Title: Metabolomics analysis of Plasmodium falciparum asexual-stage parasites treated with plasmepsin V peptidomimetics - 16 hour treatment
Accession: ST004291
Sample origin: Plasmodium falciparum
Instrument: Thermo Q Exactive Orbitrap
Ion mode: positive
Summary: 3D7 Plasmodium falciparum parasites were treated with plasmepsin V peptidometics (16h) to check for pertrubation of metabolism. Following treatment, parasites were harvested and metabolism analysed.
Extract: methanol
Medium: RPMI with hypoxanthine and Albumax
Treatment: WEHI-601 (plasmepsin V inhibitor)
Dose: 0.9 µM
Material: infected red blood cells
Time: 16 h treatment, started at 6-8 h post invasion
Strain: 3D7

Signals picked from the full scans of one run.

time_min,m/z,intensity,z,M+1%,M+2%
5.29,830.714,5.5e4,-,-,-
5.29,359.921,4.6e4,-,-,-
5.31,748.571,1.4e5,-,-,-
5.31,236.073,4.4e4,-,-,-
5.31,166.975,4.2e4,-,-,-
5.33,716.828,2.9e5,1,16,-
5.33,780.589,2.2e5,-,-,-
5.33,844.733,6.8e4,-,-,-
5.33,425.340,5.2e4,-,-,-
5.33,148.039,5.1e4,-,-,-
5.33,937.774,4.7e4,-,-,-
5.33,676.544,4.1e4,-,-,-
5.34,549.869,4.2e4,-,-,-
5.34,620.596,3.9e4,-,-,-
5.36,128.963,5.5e4,-,-,-
5.36,351.250,4.1e4,-,-,-
5.37,862.810,9.9e4,-,-,-
5.37,87.735,8.9e4,-,-,-
5.37,796.623,5.3e4,-,-,-
5.37,838.621,4.8e4,-,-,-
5.37,222.112,4.8e4,-,-,-
5.37,707.539,3.7e4,-,-,-
5.41,527.886,6.3e4,-,-,-
5.41,112.087,4.9e4,-,-,-
5.41,128.937,4.9e4,-,-,-
5.42,220.118,6.6e4,-,-,-
5.42,729.585,6.5e4,-,-,-
5.42,698.791,5.2e4,-,-,-
5.42,87.176,4.5e4,-,-,-
5.42,146.081,4.1e4,-,-,-
5.44,843.727,1.5e5,-,-,-
5.44,472.357,5.1e4,-,-,-
5.44,90.185,4.0e4,-,-,-
5.47,369.351,4.1e5,1,32,-
5.47,404.388,2.4e5,-,-,-
5.47,705.837,1.1e5,-,-,-
5.47,695.849,3.8e4,-,-,-
5.47,739.505,3.7e4,-,-,-
5.48,530.829,8.1e4,-,-,-
5.48,413.860,7.2e4,-,-,-
5.50,87.735,7.9e4,-,-,-
5.50,130.966,6.9e4,-,-,-
5.50,393.863,4.6e4,-,-,-
5.50,185.042,4.3e4,-,-,-
5.52,772.626,5.6e4,-,-,-
5.52,87.518,5.1e4,-,-,-
5.52,800.552,3.6e4,-,-,-
5.53,896.770,3.8e4,-,-,-
5.55,392.287,5.7e4,-,-,-
5.56,874.785,6.3e4,-,-,-
5.56,1010.764,5.3e4,-,-,-
5.56,87.518,4.7e4,-,-,-
5.56,633.850,4.6e4,-,-,-
5.58,87.735,8.1e4,-,-,-
5.58,902.813,5.1e4,-,-,-
5.58,807.635,3.7e4,-,-,-
5.58,679.509,3.6e4,-,-,-
5.59,275.913,4.8e4,-,-,-
5.59,90.744,4.2e4,-,-,-
5.59,904.827,3.9e4,-,-,-
5.63,592.831,5.9e4,-,-,-
5.63,802.567,3.7e4,-,-,-
5.64,601.847,6.0e4,-,-,-
5.64,769.810,5.4e4,-,-,-
5.64,796.519,4.0e4,-,-,-
5.64,100.112,3.9e4,-,-,-
5.66,369.351,4.1e5,1,25,-
5.66,177.091,6.8e4,-,-,-
5.66,900.799,5.8e4,-,-,-
5.66,87.518,4.7e4,-,-,-
5.66,831.695,4.6e4,-,-,-
5.66,269.128,3.9e4,-,-,-
5.66,823.659,3.9e4,-,-,-
5.71,250.188,4.5e4,-,-,-
5.71,90.744,4.0e4,-,-,-
5.72,579.864,6.6e4,-,-,-
5.75,404.388,9.3e4,-,-,-
5.77,177.127,1.7e5,-,-,-
5.77,179.106,1.4e5,-,-,-
5.77,875.784,4.3e4,-,-,-
5.77,200.092,3.8e4,-,-,-
5.79,87.624,1.3e5,-,-,-
5.79,876.797,8.4e4,-,-,-
5.79,87.400,6.9e4,-,-,-
5.79,727.818,6.4e4,-,-,-
5.79,251.164,6.1e4,-,-,-
5.79,329.005,5.0e4,-,-,-
5.79,506.874,4.4e4,-,-,-
5.79,258.097,3.6e4,-,-,-
5.80,748.626,4.6e4,-,-,-
5.80,772.629,3.5e4,-,-,-
5.82,174.055,1.7e5,-,-,-
5.82,128.936,5.4e4,-,-,-
5.82,979.766,5.2e4,-,-,-
5.82,749.582,4.1e4,-,-,-
5.82,128.966,3.8e4,-,-,-
5.83,128.943,4.9e4,-,-,-
5.83,176.090,3.8e4,-,-,-
5.85,789.817,8.5e4,-,-,-
5.85,898.783,5.9e4,-,-,-
